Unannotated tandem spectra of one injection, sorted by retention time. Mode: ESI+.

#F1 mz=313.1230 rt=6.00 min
[106.0919 76]
[116.0589 89]
[119.0799 45]
[120.8587 67]
[122.0914 65]
[133.1022 78]
[136.0063 65]
[147.0418 31]
[181.9917 64]
[183.1157 62]
[201.1915 73]
[227.0362 85]
[242.1967 91]
[249.1432 67]
[269.1826 73]
[279.1471 47]
[279.2801 73]
[293.2086 31]
[295.1953 71]
[298.3150 62]
[303.1709 100]
[304.1766 69]
[311.2032 67]

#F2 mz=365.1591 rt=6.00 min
[113.9970 38]
[158.9641 29]
[203.1439 31]
[213.0914 44]
[224.1398 46]
[228.0419 53]
[231.0299 24]
[235.1316 42]
[236.8896 35]
[237.1133 32]
[241.1571 26]
[269.2283 43]
[277.0959 46]
[289.1741 32]
[305.2223 37]
[306.8935 32]
[307.2213 31]
[320.2278 29]
[321.2364 32]
[323.7274 32]
[325.1458 58]
[326.1417 30]
[327.1956 31]
[331.2652 15]
[361.4209 18]
[363.2190 23]
[363.2430 100]
[363.2961 33]

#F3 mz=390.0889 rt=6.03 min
[127.1454 15]
[132.0983 12]
[161.0964 13]
[165.0585 16]
[177.1222 14]
[183.1103 21]
[208.1151 12]
[223.1367 24]
[225.1534 18]
[226.1560 16]
[242.1594 15]
[261.1619 14]
[267.1457 12]
[273.1841 15]
[283.2632 12]
[284.2541 17]
[285.9746 14]
[305.3613 17]
[313.2714 15]
[349.1343 45]
[350.1393 12]
[351.1342 14]
[354.3691 14]
[369.1420 14]
[388.1430 14]
[388.2466 37]
[388.3402 100]
[388.3752 21]

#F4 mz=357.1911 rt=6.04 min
[131.8604 25]
[191.1930 20]
[213.9606 16]
[240.2583 22]
[264.9608 19]
[269.2509 17]
[275.2931 17]
[280.1984 28]
[285.9004 15]
[287.2007 20]
[291.2045 22]
[292.2276 17]
[298.1050 14]
[303.2121 25]
[305.1837 21]
[313.1795 17]
[314.1859 20]
[315.1691 18]
[321.3181 21]
[326.6842 25]
[331.2865 14]
[337.2318 16]
[338.3370 25]
[341.2345 19]
[346.7044 26]
[352.7186 17]
[355.1538 100]
[355.2460 20]

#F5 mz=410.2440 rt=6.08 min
[114.0903 72]
[132.1005 62]
[153.0899 100]
[165.9724 79]
[177.1592 64]
[178.9943 100]
[181.1200 69]
[185.0271 76]
[239.0968 69]
[247.1303 62]
[262.9755 69]
[283.1711 76]
[295.2598 79]
[310.2912 74]
[311.1331 78]
[317.7357 57]
[321.1789 52]
[326.7921 69]
[327.3824 67]
[332.1165 67]
[347.1682 79]
[351.1542 71]
[371.1688 83]
[375.2887 67]
[377.1879 85]
[388.2838 67]
[407.1907 64]
[408.3441 72]

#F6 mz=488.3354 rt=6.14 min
[139.0707 51]
[155.1014 61]
[159.0142 43]
[177.1196 60]
[195.8860 52]
[198.1823 49]
[209.0953 45]
[228.1530 51]
[259.1492 44]
[268.0377 49]
[285.6920 53]
[291.9048 41]
[298.2496 42]
[338.3425 49]
[347.2719 59]
[356.3537 42]
[368.7788 55]
[373.2754 49]
[421.3639 40]
[426.1899 45]
[426.3954 48]
[428.3537 43]
[429.9038 42]
[430.1927 53]
[430.2959 43]
[442.1837 41]
[470.2826 43]
[485.2804 100]

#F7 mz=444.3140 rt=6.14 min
[102.0900 62]
[181.0987 43]
[225.0434 62]
[262.7724 50]
[262.9886 74]
[265.0096 70]
[291.1300 71]
[291.1742 47]
[294.3170 42]
[322.9221 42]
[327.2351 75]
[331.2180 71]
[332.2365 50]
[335.1594 53]
[338.3445 100]
[344.2412 46]
[350.2862 47]
[351.2105 42]
[357.1452 84]
[359.1467 55]
[374.1448 43]
[389.1474 53]
[396.2025 63]
[399.2387 45]
[405.1216 49]
[424.1996 47]
[425.3152 59]
[435.3139 47]

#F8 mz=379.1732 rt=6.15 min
[99.0821 50]
[135.0031 71]
[181.0853 79]
[194.1296 71]
[202.2202 35]
[211.0018 76]
[223.1338 71]
[223.1694 71]
[271.1944 66]
[290.0919 71]
[298.2599 61]
[311.1299 68]
[319.1353 26]
[320.0282 10]
[320.9118 74]
[329.0520 84]
[337.2101 68]
[351.1620 65]
[358.7094 69]
[359.2523 63]
[360.2111 50]
[362.2347 26]
[372.1842 73]
[376.3577 100]
[377.2250 94]

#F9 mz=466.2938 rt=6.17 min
[121.0994 91]
[153.1270 95]
[167.1077 62]
[189.0363 100]
[203.1268 84]
[205.0801 86]
[223.1337 80]
[249.1054 71]
[277.2118 89]
[305.2221 80]
[321.2006 84]
[323.1689 68]
[328.9978 68]
[329.1783 73]
[334.2200 61]
[337.2101 79]
[340.7496 89]
[350.2489 91]
[371.1674 75]
[375.1695 86]
[402.1747 82]
[409.9989 66]
[424.1873 59]
[428.3207 84]
[429.2562 80]
[449.3054 62]
[463.3298 64]
[464.3206 68]

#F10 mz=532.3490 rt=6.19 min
[111.0813 68]
[144.0740 100]
[144.1027 66]
[151.1753 62]
[175.1255 61]
[187.1012 62]
[188.9651 65]
[203.1296 48]
[228.1980 58]
[252.0856 47]
[265.1683 51]
[349.1992 54]
[367.9651 71]
[370.2477 51]
[384.3451 52]
[393.1738 49]
[395.2047 57]
[402.2624 49]
[426.3911 49]
[469.3377 51]
[471.3274 51]
[472.3476 51]
[495.4964 59]
[495.7957 70]
[523.7208 51]
[529.3173 75]
[529.3536 52]
[530.2675 53]

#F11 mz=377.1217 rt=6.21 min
[89.0615 6]
[92.8863 5]
[123.0432 6]
[132.1006 5]
[191.2399 5]
[235.1681 4]
[245.0325 4]
[261.0589 5]
[262.7078 8]
[267.2790 7]
[270.0811 5]
[271.0927 4]
[297.0238 4]
[297.2412 100]
[298.2442 12]
[299.2470 4]
[301.0675 3]
[301.2091 4]
[310.0811 4]
[316.1734 6]
[335.1775 7]
[353.1300 6]
[355.1937 7]
[357.2069 6]
[361.9429 8]
[374.3834 6]
[375.1308 6]
[375.2488 17]

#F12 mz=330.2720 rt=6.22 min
[76.9115 31]
[109.0996 28]
[110.1101 30]
[141.0562 30]
[142.0719 44]
[142.1669 21]
[147.0707 29]
[151.1484 25]
[181.0317 24]
[191.1793 26]
[217.2042 21]
[222.2398 23]
[246.0210 21]
[277.2415 26]
[280.9820 32]
[282.3179 40]
[287.2110 24]
[289.2044 38]
[290.0612 34]
[295.3148 23]
[308.6778 27]
[310.3054 21]
[312.3279 100]
[312.3667 30]
[313.3293 34]
[314.2795 23]
[328.3267 26]
[328.3591 25]

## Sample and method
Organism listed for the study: Homo sapiens
Instrument: maXis
Preparation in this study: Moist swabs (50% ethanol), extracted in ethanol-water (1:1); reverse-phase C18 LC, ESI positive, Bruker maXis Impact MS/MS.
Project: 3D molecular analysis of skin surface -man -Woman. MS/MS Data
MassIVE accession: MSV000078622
